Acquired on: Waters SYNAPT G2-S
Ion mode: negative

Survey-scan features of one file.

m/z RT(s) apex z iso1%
309.101 188 4.5e3 - -
260.990 188 3.3e3 - -
155.018 188 2.7e3 - -
139.994 188 2.3e3 - -
228.124 191 6.8e4 - -
326.032 191 4.0e4 - -
347.135 191 2.7e4 - -
175.025 191 1.5e4 - -
113.024 191 8.5e3 - -
359.135 191 6.5e3 - -
271.155 191 6.3e3 - -
289.002 191 4.1e3 - -
491.120 191 2.9e3 - -
259.028 191 2.9e3 - -
433.114 196 1.7e4 - -
399.166 196 1.4e4 1 21
325.093 196 1.4e4 - -
248.990 196 5.7e3 - -
135.045 196 2.7e3 - -
417.213 196 2.5e3 - -
385.187 200 1.0e5 - -
515.087 200 3.7e4 1 22
278.107 200 2.0e4 - -
201.113 200 1.9e4 1 10
377.146 200 1.7e4 - -
433.208 200 9.8e3 - -
363.166 200 9.0e3 - -
347.171 200 7.4e3 1 21
483.116 200 6.9e3 - -
215.002 200 6.6e3 - -
380.929 200 6.1e3 - -
547.145 200 2.8e3 - -
435.128 200 2.7e3 - -
218.979 200 2.4e3 - -
333.008 205 1.2e6 1 13
253.051 205 6.6e5 1 12
335.022 205 4.5e4 1 16
255.066 205 1.3e4 1 18
447.130 205 7.9e3 - -
224.048 205 4.4e3 - -
475.087 205 4.1e3 - -
225.055 205 3.6e3 - -
223.040 205 3.6e3 - -
195.045 205 3.5e3 - -
209.061 205 3.1e3 - -
277.130 208 2.1e4 - -
289.166 208 1.4e4 - -
489.141 208 9.1e3 - -
452.957 208 5.5e3 1 20
345.156 208 3.9e3 - -
184.098 208 3.0e3 - -
365.033 212 7.1e3 1 18
295.130 212 4.7e3 - -
456.808 212 3.2e3 - -
285.077 212 3.0e3 - -
363.018 217 6.3e4 1 17
283.061 217 2.3e4 1 18
268.038 217 8.5e3 - -
358.841 217 6.2e3 - -
171.103 217 5.1e3 - -
248.096 217 3.4e3 - -
269.139 217 2.9e3 - -
478.790 217 2.6e3 - -
267.124 217 2.5e3 - -
240.043 217 2.4e3 - -
389.770 217 2.3e3 - -
291.001 220 4.8e4 1 10
383.172 220 2.7e4 - -
211.044 220 1.8e4 - -
485.168 220 1.4e4 - -
503.121 220 1.0e4 - -
193.035 220 6.1e3 - -
373.151 220 3.7e3 - -
187.098 225 9.2e4 - -
254.140 225 7.7e4 1 13
374.089 225 1.9e4 - -
321.155 225 1.5e4 - -
389.145 225 9.8e3 - -
515.086 225 9.3e3 - -
401.182 225 5.4e3 - -
282.135 225 5.3e3 - -
348.149 225 4.9e3 - -
245.139 225 4.3e3 - -
505.099 225 3.4e3 - -
236.093 225 3.2e3 - -
291.091 225 3.1e3 1 16
441.104 225 2.8e3 - -
119.050 225 2.6e3 - -
287.023 225 2.4e3 - -
268.065 229 5.8e4 1 14
336.148 229 1.2e4 - -
383.045 229 1.2e4 1 20
447.130 229 1.2e4 - -
199.007 229 9.0e3 1 9
252.034 229 7.8e3 - -
256.156 229 6.8e3 - -
381.102 229 6.6e3 - -
172.077 229 3.7e3 - -
388.014 229 3.4e3 - -
229.018 229 3.0e3 - -
173.081 229 2.9e3 - -
354.990 229 2.6e3 - -
387.166 233 1.6e4 - -
270.135 233 8.6e3 - -
238.891 233 5.5e3 - -
184.098 233 2.6e3 - -
334.058 237 6.0e3 - -
214.109 237 5.1e3 - -
247.839 237 3.1e3 - -
199.098 237 2.4e3 - -
349.003 240 2.8e4 1 17
380.176 240 1.8e4 1 19
361.187 240 9.1e3 - -
217.018 240 4.5e3 - -
359.171 240 3.2e3 - -
385.187 245 9.2e4 1 18
449.109 245 6.4e4 - -
273.077 245 2.1e4 - -
505.137 245 1.4e4 - -
269.046 245 1.1e4 1 18
348.149 245 8.3e3 1 22
171.103 245 4.5e3 - -
553.102 245 3.1e3 1 25
243.124 245 2.5e3 - -
269.140 249 1.8e4 - -
473.146 249 8.1e3 - -
433.115 249 5.6e3 - -
401.182 249 5.2e3 - -
268.156 254 5.0e5 - -
337.039 254 4.2e5 1 13
388.106 254 8.1e4 - -
368.081 254 2.0e4 - -
137.025 254 5.4e3 1 7
134.895 254 3.8e3 - -
407.008 254 3.6e3 1 21
253.051 257 2.1e5 1 14
255.067 257 4.1e4 - -
361.151 257 9.1e3 - -
383.172 257 7.8e3 - -
198.114 257 7.6e3 - -
273.171 257 3.6e3 - -
435.224 257 3.6e3 - -
186.114 262 3.9e4 - -
387.166 262 1.2e4 - -
389.145 262 4.1e3 - -
557.133 262 2.9e3 - -
425.181 262 2.9e3 - -
380.823 262 2.7e3 - -
507.117 262 2.4e3 - -
373.186 265 1.3e5 - -
260.096 265 3.2e4 1 12
493.136 265 3.0e4 - -
441.174 265 1.2e4 - -
254.140 265 6.8e3 - -
395.170 265 2.3e3 - -
361.187 265 2.3e3 - -
449.108 269 1.3e4 - -
263.129 269 1.1e4 1 20
271.061 269 5.3e3 1 14
547.075 269 3.6e3 - -
347.171 269 3.1e3 - -
275.005 269 2.7e3 - -
180.913 269 2.7e3 - -
391.104 269 2.5e3 - -
383.078 269 2.4e3 - -
433.208 274 1.3e4 - -
351.018 274 9.8e3 1 19
387.202 274 8.0e3 1 19
456.157 274 6.3e3 - -
439.161 274 3.0e3 - -
383.171 277 2.1e4 - -
262.112 277 1.3e4 - -
260.873 277 1.2e4 - -
116.929 277 7.9e3 - -
266.140 277 6.4e3 - -
175.025 277 4.0e3 - -
503.120 277 3.8e3 - -
113.024 277 2.6e3 - -
240.124 282 7.9e3 - -
221.080 282 6.5e3 - -
265.145 282 4.3e3 - -
375.166 286 3.2e4 - -
256.155 286 1.1e4 - -
243.124 286 3.8e3 - -
397.148 286 3.8e3 - -
254.857 286 3.2e3 - -
364.997 294 4.1e3 1 16
287.107 294 3.0e3 - -
155.108 297 1.3e4 - -
241.087 297 1.2e4 1 16
339.037 297 1.1e4 - -
199.097 297 5.5e3 - -
367.049 297 5.3e3 1 18
319.047 297 4.4e3 - -
321.044 302 1.4e6 1 13
121.029 302 4.1e3 1 10
135.045 302 3.0e3 - -
285.080 302 3.0e3 - -
119.050 302 2.4e3 - -
433.114 306 2.1e5 - -
